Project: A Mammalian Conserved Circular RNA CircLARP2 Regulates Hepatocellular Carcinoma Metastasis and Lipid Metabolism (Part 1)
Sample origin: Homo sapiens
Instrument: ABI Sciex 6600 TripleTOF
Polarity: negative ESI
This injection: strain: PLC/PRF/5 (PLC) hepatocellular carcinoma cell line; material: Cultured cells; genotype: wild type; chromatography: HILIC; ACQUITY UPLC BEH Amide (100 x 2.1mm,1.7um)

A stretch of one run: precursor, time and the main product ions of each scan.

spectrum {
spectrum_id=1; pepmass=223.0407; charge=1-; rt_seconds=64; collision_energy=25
Product m/z	I(rel)
89.024	21
98.080	16
154.899	70
180.959	18
216.192	17
223.040	999
}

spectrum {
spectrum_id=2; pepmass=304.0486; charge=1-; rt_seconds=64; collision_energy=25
Product m/z	I(rel)
79.939	290
108.942	999
137.006	51
148.022	89
164.017	70
168.028	31
210.093	84
224.055	48
238.072	43
252.050	149
268.027	498
304.047	611
}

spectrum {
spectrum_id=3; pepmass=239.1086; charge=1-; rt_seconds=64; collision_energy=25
Product m/z	I(rel)
93.034	269
102.956	522
112.985	55
119.050	81
121.030	18
126.904	57
145.029	322
154.063	47
161.024	40
181.051	25
195.139	118
221.061	148
223.029	294
239.109	999
}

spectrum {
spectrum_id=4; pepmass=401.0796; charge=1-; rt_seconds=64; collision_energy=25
Product m/z	I(rel)
95.882	45
112.985	999
123.893	53
180.973	145
192.049	74
215.049	94
228.866	49
265.150	196
313.101	161
327.232	58
331.112	373
357.090	303
}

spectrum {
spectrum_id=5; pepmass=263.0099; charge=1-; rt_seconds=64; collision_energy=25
Product m/z	I(rel)
89.024	215
126.905	183
148.920	153
172.977	248
177.186	118
190.988	233
200.973	140
217.003	216
219.082	139
232.999	160
235.015	452
263.009	999
}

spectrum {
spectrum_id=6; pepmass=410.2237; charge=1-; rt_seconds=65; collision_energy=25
Product m/z	I(rel)
144.757	423
174.955	639
193.463	534
216.384	999
407.774	490
}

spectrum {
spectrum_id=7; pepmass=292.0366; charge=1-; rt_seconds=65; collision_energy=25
Product m/z	I(rel)
89.023	919
155.198	415
180.068	551
202.003	564
225.100	427
240.161	364
246.028	999
248.011	729
265.205	451
292.034	579
}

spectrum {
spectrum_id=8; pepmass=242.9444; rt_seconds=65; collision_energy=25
Product m/z	I(rel)
146.961	266
174.956	999
}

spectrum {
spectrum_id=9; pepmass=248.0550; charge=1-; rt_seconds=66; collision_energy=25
Product m/z	I(rel)
112.985	87
115.860	46
118.051	141
131.038	40
137.915	45
146.961	283
170.107	52
175.989	49
180.067	999
202.004	873
202.026	59
202.049	242
203.982	99
}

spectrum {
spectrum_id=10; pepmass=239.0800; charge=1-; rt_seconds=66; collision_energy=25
Product m/z	I(rel)
93.034	307
101.060	47
102.956	233
112.985	35
119.050	35
126.905	32
145.029	331
154.063	228
161.024	46
167.144	67
182.058	34
195.139	999
221.061	145
223.029	134
}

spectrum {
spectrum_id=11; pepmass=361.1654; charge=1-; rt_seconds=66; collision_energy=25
Product m/z	I(rel)
89.024	315
95.036	57
112.985	243
156.895	59
157.012	999
164.929	53
166.924	72
208.954	88
221.155	491
236.106	788
267.174	193
277.065	60
293.177	547
361.164	168
}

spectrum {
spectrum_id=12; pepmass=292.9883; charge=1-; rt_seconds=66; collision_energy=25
Product m/z	I(rel)
89.024	144
112.985	35
157.012	175
193.160	77
220.147	157
221.155	720
236.106	999
249.187	57
}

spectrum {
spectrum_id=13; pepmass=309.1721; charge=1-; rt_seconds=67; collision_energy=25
Product m/z	I(rel)
89.024	563
99.008	176
104.953	784
112.985	238
126.906	94
157.012	627
172.941	89
178.950	133
179.107	123
209.155	230
219.176	183
309.176	999
}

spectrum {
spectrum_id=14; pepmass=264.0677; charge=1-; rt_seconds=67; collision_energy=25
Product m/z	I(rel)
180.067	45
264.068	999
}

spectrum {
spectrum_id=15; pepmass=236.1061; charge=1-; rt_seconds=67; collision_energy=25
Product m/z	I(rel)
79.939	333
87.925	30
94.924	12
103.919	70
123.946	10
132.048	243
146.939	21
168.028	59
177.092	11
188.112	119
190.930	14
192.115	69
204.107	24
218.096	25
236.107	999
}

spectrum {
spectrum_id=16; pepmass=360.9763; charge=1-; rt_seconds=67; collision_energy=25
Product m/z	I(rel)
89.024	331
112.985	131
156.896	92
157.011	959
208.954	131
221.155	391
236.106	999
264.936	70
267.173	268
293.178	626
301.162	75
}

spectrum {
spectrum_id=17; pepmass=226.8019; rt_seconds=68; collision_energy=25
Product m/z	I(rel)
79.984	26
86.936	22
103.419	23
104.017	27
112.985	85
115.920	66
126.904	43
130.983	141
158.978	698
164.927	59
180.912	112
181.072	192
214.921	29
226.802	999
}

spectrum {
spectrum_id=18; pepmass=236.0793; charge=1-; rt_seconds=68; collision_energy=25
Product m/z	I(rel)
79.939	358
87.925	36
93.077	14
103.920	116
123.947	33
132.048	291
146.939	44
168.028	104
188.111	121
190.929	19
192.116	102
204.107	14
207.978	22
218.096	54
236.079	999
}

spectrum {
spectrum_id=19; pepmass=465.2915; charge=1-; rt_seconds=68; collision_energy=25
Product m/z	I(rel)
96.960	63
216.236	107
301.076	55
337.963	61
356.230	56
465.292	999
}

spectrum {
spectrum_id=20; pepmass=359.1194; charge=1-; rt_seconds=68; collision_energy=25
Product m/z	I(rel)
135.045	79
154.899	120
164.928	236
195.835	75
215.763	145
222.890	75
223.182	357
255.173	161
267.172	999
276.346	71
301.160	388
320.104	83
323.143	233
359.120	589
}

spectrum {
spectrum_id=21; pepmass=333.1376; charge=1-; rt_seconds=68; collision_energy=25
Product m/z	I(rel)
112.985	999
174.957	58
180.973	89
265.149	748
287.036	70
307.025	52
}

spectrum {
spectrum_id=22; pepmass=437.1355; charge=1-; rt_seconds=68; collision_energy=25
Product m/z	I(rel)
112.985	240
150.836	262
164.928	999
174.956	723
216.945	343
216.969	270
216.990	328
232.916	504
267.171	446
301.161	504
316.929	229
369.149	352
419.122	239
}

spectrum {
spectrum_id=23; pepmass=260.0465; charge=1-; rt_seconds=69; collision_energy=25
Product m/z	I(rel)
130.087	175
186.117	64
191.946	185
230.037	98
232.051	271
260.046	999
}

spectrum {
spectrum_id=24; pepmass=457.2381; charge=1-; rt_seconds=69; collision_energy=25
Product m/z	I(rel)
100.409	274
146.516	260
174.956	999
203.803	303
216.334	284
304.916	563
388.526	282
}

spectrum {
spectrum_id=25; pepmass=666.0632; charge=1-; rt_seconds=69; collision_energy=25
Product m/z	I(rel)
216.087	27
243.829	17
301.943	20
666.063	999
}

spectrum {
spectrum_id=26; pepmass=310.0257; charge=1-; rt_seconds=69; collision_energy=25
Product m/z	I(rel)
89.024	884
90.974	235
153.001	263
153.989	189
174.957	373
215.208	348
252.932	202
264.021	999
}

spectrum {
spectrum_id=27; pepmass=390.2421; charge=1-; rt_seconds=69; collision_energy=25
Product m/z	I(rel)
87.901	34
102.956	69
118.050	39
174.956	70
186.038	94
190.119	29
216.066	39
260.046	80
390.241	999
}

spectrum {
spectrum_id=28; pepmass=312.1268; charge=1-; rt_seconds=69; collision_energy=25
Product m/z	I(rel)
84.984	155
100.967	673
102.957	233
132.166	172
134.047	390
174.955	476
175.959	648
176.009	285
176.044	332
176.929	170
215.038	326
215.059	274
244.033	158
244.137	999
312.126	680
}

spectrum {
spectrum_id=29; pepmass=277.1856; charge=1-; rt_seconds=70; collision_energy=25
Product m/z	I(rel)
174.956	29
208.954	257
230.055	28
277.185	999
}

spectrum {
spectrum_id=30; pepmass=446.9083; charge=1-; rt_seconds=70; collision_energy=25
Product m/z	I(rel)
138.975	44
158.979	55
174.956	999
217.085	80
242.945	368
311.168	63
388.145	55
397.768	56
418.919	56
}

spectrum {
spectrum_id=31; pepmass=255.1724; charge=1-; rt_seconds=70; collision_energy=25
Product m/z	I(rel)
78.958	67
102.956	687
112.985	113
138.880	75
162.918	85
186.930	999
208.971	184
255.172	540
}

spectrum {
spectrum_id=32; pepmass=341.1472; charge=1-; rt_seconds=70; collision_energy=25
Product m/z	I(rel)
92.928	42
102.956	51
104.953	62
146.983	99
158.052	39
196.995	117
215.148	77
239.042	971
239.068	64
257.053	130
281.090	999
299.099	252
311.903	41
341.148	651
}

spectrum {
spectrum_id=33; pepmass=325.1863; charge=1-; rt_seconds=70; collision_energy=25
Product m/z	I(rel)
99.134	39
102.956	43
104.953	212
112.985	54
144.904	35
166.971	33
186.099	43
188.949	73
189.008	97
215.123	78
265.148	56
325.185	999
}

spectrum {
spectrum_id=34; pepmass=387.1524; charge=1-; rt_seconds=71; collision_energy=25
Product m/z	I(rel)
94.925	227
166.924	510
172.944	231
174.956	521
182.899	308
214.227	614
281.090	702
341.147	999
}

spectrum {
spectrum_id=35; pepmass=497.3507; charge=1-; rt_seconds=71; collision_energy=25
Product m/z	I(rel)
157.011	999
215.244	715
246.824	432
254.830	412
323.311	433
348.338	523
}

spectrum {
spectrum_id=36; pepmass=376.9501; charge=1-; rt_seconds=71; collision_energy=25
Product m/z	I(rel)
89.024	265
93.884	155
104.953	451
107.028	158
112.985	309
134.107	149
157.012	999
240.965	222
265.151	252
309.175	292
321.906	164
}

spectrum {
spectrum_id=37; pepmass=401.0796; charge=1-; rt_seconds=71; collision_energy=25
Product m/z	I(rel)
112.985	999
161.883	67
164.927	83
180.898	64
180.973	123
240.757	64
248.906	114
248.960	65
313.099	283
329.671	77
331.110	547
357.090	473
}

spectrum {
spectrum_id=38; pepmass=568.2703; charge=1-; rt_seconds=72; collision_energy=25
Product m/z	I(rel)
78.958	112
86.062	62
152.996	999
174.956	68
320.178	87
332.910	67
481.237	269
}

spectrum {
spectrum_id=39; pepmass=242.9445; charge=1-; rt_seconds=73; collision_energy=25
Product m/z	I(rel)
146.961	260
174.956	999
}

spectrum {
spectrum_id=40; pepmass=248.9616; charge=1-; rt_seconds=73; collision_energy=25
Product m/z	I(rel)
112.985	999
180.912	86
180.924	44
}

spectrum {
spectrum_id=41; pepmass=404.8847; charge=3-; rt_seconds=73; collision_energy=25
Product m/z	I(rel)
86.495	262
102.030	294
201.039	395
213.687	999
253.153	266
615.214	282
}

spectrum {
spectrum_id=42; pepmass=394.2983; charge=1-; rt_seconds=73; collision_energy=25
Product m/z	I(rel)
81.898	113
87.935	124
146.938	134
174.956	999
190.929	337
217.923	122
241.190	105
242.945	159
312.300	104
}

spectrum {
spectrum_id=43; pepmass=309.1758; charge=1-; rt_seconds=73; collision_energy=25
Product m/z	I(rel)
89.024	60
96.102	15
96.959	28
104.953	158
112.984	30
146.961	27
156.896	13
157.012	70
172.940	26
172.976	28
174.956	57
178.948	50
178.976	14
216.088	27
240.869	19
262.933	17
309.175	999
}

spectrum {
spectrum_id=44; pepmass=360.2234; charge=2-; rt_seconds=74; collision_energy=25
Product m/z	I(rel)
78.277	31
84.989	31
89.705	28
157.012	131
159.320	32
313.874	31
360.223	999
}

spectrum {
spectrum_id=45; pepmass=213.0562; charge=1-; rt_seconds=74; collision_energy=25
Product m/z	I(rel)
89.010	47
118.894	49
125.873	63
144.081	39
145.098	117
155.065	73
184.951	59
213.056	999
}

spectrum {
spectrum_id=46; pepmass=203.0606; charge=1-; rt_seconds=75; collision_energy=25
Product m/z	I(rel)
114.938	88
116.050	44
118.965	96
156.999	274
158.998	55
161.013	999
201.045	32
203.060	214
}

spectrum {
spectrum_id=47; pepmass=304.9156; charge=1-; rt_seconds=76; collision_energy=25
Product m/z	I(rel)
146.961	180
174.956	999
304.915	30
}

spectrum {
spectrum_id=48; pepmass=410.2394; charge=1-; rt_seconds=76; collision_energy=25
Product m/z	I(rel)
90.093	30
128.149	33
174.957	39
225.992	39
301.904	46
410.238	999
}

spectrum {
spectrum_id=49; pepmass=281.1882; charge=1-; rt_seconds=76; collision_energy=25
Product m/z	I(rel)
112.985	230
154.898	176
166.924	295
211.925	180
215.178	347
216.922	212
234.933	667
237.198	999
281.188	331
}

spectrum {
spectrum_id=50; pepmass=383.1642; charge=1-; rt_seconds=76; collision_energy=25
Product m/z	I(rel)
178.950	376
246.940	268
248.009	381
266.712	311
281.189	999
315.177	611
325.185	698
333.703	273
333.923	269
}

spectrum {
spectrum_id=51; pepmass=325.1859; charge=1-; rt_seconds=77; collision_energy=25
Product m/z	I(rel)
102.956	6
104.953	11
111.895	6
144.959	6
174.956	11
188.949	15
189.008	13
325.186	999
}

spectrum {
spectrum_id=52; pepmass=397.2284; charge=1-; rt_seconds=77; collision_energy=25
Product m/z	I(rel)
96.959	46
123.882	35
146.923	44
174.956	86
192.929	77
215.155	71
249.059	52
397.228	999
}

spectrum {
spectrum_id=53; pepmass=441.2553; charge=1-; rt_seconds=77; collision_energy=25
Product m/z	I(rel)
92.002	72
165.136	60
174.956	881
225.943	64
304.915	877
311.171	108
416.073	69
429.997	66
441.254	999
}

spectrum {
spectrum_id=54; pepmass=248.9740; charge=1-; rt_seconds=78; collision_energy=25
Product m/z	I(rel)
112.985	701
180.912	85
180.924	42
180.974	22
248.974	999
}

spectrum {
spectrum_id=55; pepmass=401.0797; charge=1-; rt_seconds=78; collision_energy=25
Product m/z	I(rel)
112.985	913
174.956	88
180.973	160
248.905	111
313.100	405
331.111	999
357.091	559
}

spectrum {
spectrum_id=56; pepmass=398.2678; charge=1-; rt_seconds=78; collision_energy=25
Product m/z	I(rel)
96.009	519
103.000	119
103.897	100
114.019	593
131.046	247
216.887	152
283.240	999
398.270	848
}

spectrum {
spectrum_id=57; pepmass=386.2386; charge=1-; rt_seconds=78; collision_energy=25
Product m/z	I(rel)
112.985	66
174.957	47
302.049	36
383.148	35
386.238	999
}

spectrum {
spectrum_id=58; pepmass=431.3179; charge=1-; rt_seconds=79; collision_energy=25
Product m/z	I(rel)
164.929	67
174.107	71
174.956	107
211.008	59
294.890	74
431.318	999
}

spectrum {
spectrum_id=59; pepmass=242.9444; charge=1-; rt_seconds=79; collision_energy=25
Product m/z	I(rel)
146.961	254
174.956	999
}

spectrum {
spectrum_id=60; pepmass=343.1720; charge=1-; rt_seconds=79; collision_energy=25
Product m/z	I(rel)
138.928	109
156.023	52
170.103	62
174.956	61
206.916	145
211.113	160
214.928	102
223.113	99
343.172	999
}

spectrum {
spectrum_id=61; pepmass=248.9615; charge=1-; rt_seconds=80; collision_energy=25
Product m/z	I(rel)
112.985	999
180.912	114
180.924	58
}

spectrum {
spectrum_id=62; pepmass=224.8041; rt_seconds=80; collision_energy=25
Product m/z	I(rel)
75.925	16
89.024	214
102.284	16
112.985	73
120.108	14
123.940	17
131.012	33
131.187	16
137.252	16
156.896	60
156.999	31
157.012	227
211.817	17
217.050	35
224.804	999
}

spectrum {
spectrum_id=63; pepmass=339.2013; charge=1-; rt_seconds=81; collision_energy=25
Product m/z	I(rel)
90.033	36
90.930	31
91.112	36
94.005	31
112.985	46
203.004	43
224.988	40
235.237	41
310.918	40
339.201	999
}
